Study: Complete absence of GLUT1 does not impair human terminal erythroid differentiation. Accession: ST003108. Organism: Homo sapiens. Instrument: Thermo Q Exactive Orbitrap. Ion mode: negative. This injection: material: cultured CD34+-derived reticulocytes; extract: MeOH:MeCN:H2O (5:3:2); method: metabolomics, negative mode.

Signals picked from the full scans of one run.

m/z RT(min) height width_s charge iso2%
449.294 2.31 1.9e5 45 1 21
425.185 2.31 9.7e4 19 - -
445.238 2.31 9.7e4 41 - -
539.338 2.31 8.9e4 2 - -
299.259 2.31 1.1e5 3 1 -
199.169 2.32 1.2e6 2 1 -
297.243 2.33 1.3e5 4 1 -
885.549 2.33 3.9e5 3 1 16
375.293 2.36 4.0e6 47 1 -
299.201 2.36 2.8e5 2 1 -
225.185 2.36 1.0e5 3 1 -
91.021 2.39 2.3e5 2 - -
112.984 2.39 1.3e5 21 - -
239.059 2.39 1.3e7 2 1 10
223.028 2.39 8.7e6 2 1 10
165.040 2.39 6.1e6 2 1 7
240.058 2.39 1.7e6 2 1 6
224.027 2.39 1.2e6 2 1 7
149.008 2.39 9.4e5 2 1 6
166.039 2.39 6.6e5 2 1 3
497.092 2.39 2.4e5 2 1 57
507.121 2.39 1.6e5 1 1 25
74.989 2.39 9.9e4 2 - -
150.008 2.39 9.3e4 2 - -
764.523 2.41 1.8e5 17 1 -
213.185 2.43 2.1e5 2 1 -
655.421 2.44 2.3e6 2 1 11
691.398 2.44 4.4e5 2 1 30
718.417 2.44 1.7e5 2 1 14
701.427 2.44 9.4e4 2 1 -
377.299 2.45 1.1e5 47 - -
277.217 2.46 8.6e4 2 1 -
327.233 2.47 2.2e5 2 1 -
171.101 2.47 1.4e5 2 1 -
239.201 2.48 7.4e4 2 - -
559.345 2.49 8.8e4 2 1 -
577.356 2.49 7.1e4 2 1 -
429.213 2.50 1.8e5 4 1 -
89.023 2.52 1.4e5 27 - -
443.242 2.54 2.5e5 42 1 -
377.290 2.54 1.0e5 46 - -
687.578 2.54 4.2e5 35 - -
617.482 2.54 8.1e4 43 - -
227.201 2.56 2.1e6 2 1 1
303.233 2.56 1.6e6 2 1 3
557.496 2.56 1.2e5 2 1 -
329.248 2.59 1.5e5 2 1 -
253.217 2.61 6.6e5 4 1 -
766.539 2.62 3.6e5 25 - -
507.347 2.63 1.3e5 2 1 -
452.278 2.65 7.0e4 5 - -
279.233 2.66 3.9e6 2 1 2
239.059 2.66 3.4e6 2 1 10
223.028 2.66 2.4e6 2 1 9
313.078 2.66 1.0e6 2 - -
91.020 2.66 4.5e5 2 1 2
240.058 2.66 4.4e5 2 1 7
224.027 2.66 3.3e5 2 1 6
297.047 2.66 2.1e5 2 - -
329.248 2.66 2.1e5 2 1 -
314.077 2.66 2.1e5 2 - -
767.542 2.66 1.7e5 25 - -
315.075 2.66 1.4e5 2 1 -
581.140 2.66 1.2e5 2 1 31
571.111 2.66 1.2e5 2 1 61
311.295 2.66 9.7e4 4 1 -
609.528 2.66 9.4e4 2 1 -
746.513 2.67 8.5e4 18 1 -
112.984 2.67 1.4e5 11 - -
242.220 2.68 8.1e4 2 - -
241.217 2.74 9.4e5 2 1 1
305.248 2.74 2.8e5 2 1 -
558.333 2.75 8.1e4 10 1 -
520.393 2.76 3.3e5 45 1 -
688.581 2.76 2.1e5 36 - -
568.361 2.76 1.9e5 10 1 6
582.377 2.76 1.3e5 10 1 -
722.513 2.76 1.3e5 18 1 15
641.572 2.81 8.7e4 36 1 -
701.594 2.82 3.1e5 37 1 -
305.248 2.82 2.0e5 2 1 -
331.264 2.82 4.0e5 2 1 -
267.233 2.84 2.4e5 2 1 -
519.390 2.84 8.7e5 47 - -
473.385 2.84 3.9e5 32 1 6
534.408 2.84 3.0e5 33 1 -
389.309 2.85 5.7e6 47 1 3
134.046 2.85 1.3e5 42 - -
587.339 2.93 2.5e5 2 1 38
325.184 2.93 1.5e5 44 - -
187.096 2.93 8.8e4 3 1 -
194.905 2.93 7.0e4 2 - -
677.549 2.93 1.0e6 2 1 41
485.272 2.93 4.3e5 2 1 6
355.158 2.93 4.1e5 2 1 -
429.213 2.93 3.8e5 2 1 -
585.528 2.93 2.6e5 2 1 10
137.890 2.93 2.2e5 2 1 -
704.568 2.93 1.1e5 6 1 15
255.232 2.94 1.4e7 2 1 1
